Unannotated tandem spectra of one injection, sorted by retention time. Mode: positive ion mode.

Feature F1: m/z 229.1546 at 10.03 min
229.1533|100 142.0865|26 114.0556|4 96.0809|7 70.0651|60 68.0491|3 60.0811|4 58.0652|10

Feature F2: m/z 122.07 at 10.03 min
62.0431|58 62.0370|40 61.0398|100 58.0652|14

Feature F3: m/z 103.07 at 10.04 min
62.0431|53 62.0371|31 61.0398|100

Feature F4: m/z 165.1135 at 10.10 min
165.1132|15 148.0872|63 142.0465|10 137.0412|26 124.0872|49 119.0302|48 107.0605|100 83.0600|11 66.0340|31

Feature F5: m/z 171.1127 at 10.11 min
171.1135|76 125.1078|100 108.0807|13 100.1115|5 89.0707|6 84.0804|9 72.0447|13 57.0576|11 55.0543|5

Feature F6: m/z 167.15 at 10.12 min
139.1233|82 125.1077|100 123.0923|92 87.9383|41 70.0649|46

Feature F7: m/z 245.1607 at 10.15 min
245.1626|100 214.1201|8 203.1518|5 200.7941|5 175.1077|6 158.0814|18 157.0982|6 116.0699|13 115.0870|18 74.0239|5 72.0810|6 71.0605|41 71.0492|8 70.0650|62

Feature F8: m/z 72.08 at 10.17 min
72.0810|100 57.0575|13 56.0494|1 55.0547|19 53.0389|1

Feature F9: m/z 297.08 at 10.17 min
212.0344|13 160.0370|100 138.0555|13 128.9543|6 116.0472|49

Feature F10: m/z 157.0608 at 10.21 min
157.0608|32 111.0919|8 111.0554|100 83.0601|35 82.0527|39 81.0447|7

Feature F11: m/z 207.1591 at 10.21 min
165.1131|5 151.0960|16 133.0859|18 124.0868|7 118.9304|4 107.0699|6 107.0604|4 101.0955|17 89.0598|100 57.0702|32 55.0543|21

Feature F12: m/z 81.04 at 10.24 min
54.0340|100 53.9978|32

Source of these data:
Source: Homo sapiens
Mass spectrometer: Q Exactive
Sample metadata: extract: chloroform/methanol/water (1:3:1); smoking: NonSmoker; clinical group: resistant hypertension patients; material: urine; method: pHILIC, Q Exactive, positive mode MS/MS
Title: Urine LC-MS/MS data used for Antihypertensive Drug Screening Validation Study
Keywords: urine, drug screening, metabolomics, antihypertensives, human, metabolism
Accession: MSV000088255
